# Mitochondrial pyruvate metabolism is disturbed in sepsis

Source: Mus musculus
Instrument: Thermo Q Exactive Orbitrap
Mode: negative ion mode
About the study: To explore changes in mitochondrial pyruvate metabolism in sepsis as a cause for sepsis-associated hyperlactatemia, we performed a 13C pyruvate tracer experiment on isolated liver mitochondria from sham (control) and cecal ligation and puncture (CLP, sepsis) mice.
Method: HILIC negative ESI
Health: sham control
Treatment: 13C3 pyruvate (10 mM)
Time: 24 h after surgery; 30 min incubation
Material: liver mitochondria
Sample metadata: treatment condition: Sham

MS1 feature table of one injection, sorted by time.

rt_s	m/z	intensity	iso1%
109	75.009	1.8e6	-
109	115.040	1.7e6	-
109	100.933	1.1e6	-
109	99.146	7.3e5	-
110	221.066	3.5e6	-
110	79.957	3.2e6	-
110	119.035	2.6e6	-
110	130.944	1.5e6	-
110	121.029	1.4e6	-
110	490.159	7.2e5	-
110	147.030	6.3e5	-
111	401.117	2.6e6	-
111	103.040	2.0e6	-
111	179.056	2.0e6	11
111	460.046	5.4e5	-
111	159.102	4.8e5	-
111	180.087	3.0e6	-
111	89.024	2.1e6	-
111	99.009	1.7e6	-
111	740.140	1.2e6	30
113	234.975	3.6e6	7
113	208.070	2.2e6	-
113	765.226	1.0e6	-
113	739.143	7.5e5	-
114	209.064	3.0e6	-
114	401.117	1.1e6	-
114	207.050	9.6e5	-
114	71.014	5.8e5	-
114	221.066	3.1e6	-
114	130.944	1.4e6	-
114	400.090	1.2e6	-
114	116.072	1.1e6	-
114	914.274	5.3e5	-
114	221.957	5.1e5	-
115	101.024	4.0e6	6
115	115.921	3.8e6	-
115	166.087	2.6e6	-
115	75.009	1.8e6	-
115	223.082	5.3e5	-
115	79.957	3.7e6	-
116	781.232	9.0e5	34
117	236.970	4.0e6	-
117	208.059	3.0e6	-
117	606.100	8.5e5	-
117	212.074	9.2e6	-
117	607.097	1.4e6	17
117	632.183	1.1e6	31
117	219.050	5.4e5	-
118	71.014	5.0e5	-
118	161.045	6.9e6	-
118	159.030	2.5e6	-
118	179.056	1.9e6	-
118	143.035	1.5e6	8
118	291.987	6.6e5	-
118	398.025	6.4e5	-
118	147.030	6.0e5	-
119	458.046	2.9e6	10
119	121.029	1.7e6	-
119	193.071	8.1e5	-
119	125.024	7.7e5	-
119	109.029	6.5e5	-
119	483.132	2.7e6	17
119	457.048	1.7e6	-
119	221.957	1.0e6	-
119	517.070	9.2e5	-
120	122.025	1.7e6	8
121	212.074	1.1e7	-
123	234.975	1.5e7	-
125	370.921	6.3e5	-
125	212.074	1.2e7	-
125	79.957	3.0e6	-
126	208.059	2.4e6	-
126	411.934	6.7e5	-
127	79.957	3.6e6	-
128	236.970	6.5e6	-
128	385.022	3.7e6	11
128	208.069	1.7e6	-
128	211.063	1.0e6	13
129	534.074	6.5e5	-
130	417.135	1.0e7	15
130	290.066	3.5e6	-
130	113.024	2.6e6	-
130	131.035	2.0e6	-
130	90.019	1.9e6	-
130	249.977	1.4e6	-
130	211.063	1.2e6	-
130	177.040	8.7e5	-
130	85.029	8.0e5	-
130	232.974	7.4e5	-
130	369.923	6.3e5	-
130	147.030	5.3e5	-
131	439.117	1.9e6	-
131	191.056	8.8e5	-
131	533.077	4.9e5	-
132	384.025	2.7e6	10
132	578.278	6.3e5	31
133	148.044	1.3e6	-
133	307.988	2.9e6	11
133	147.030	5.3e5	-
134	114.056	2.1e6	-
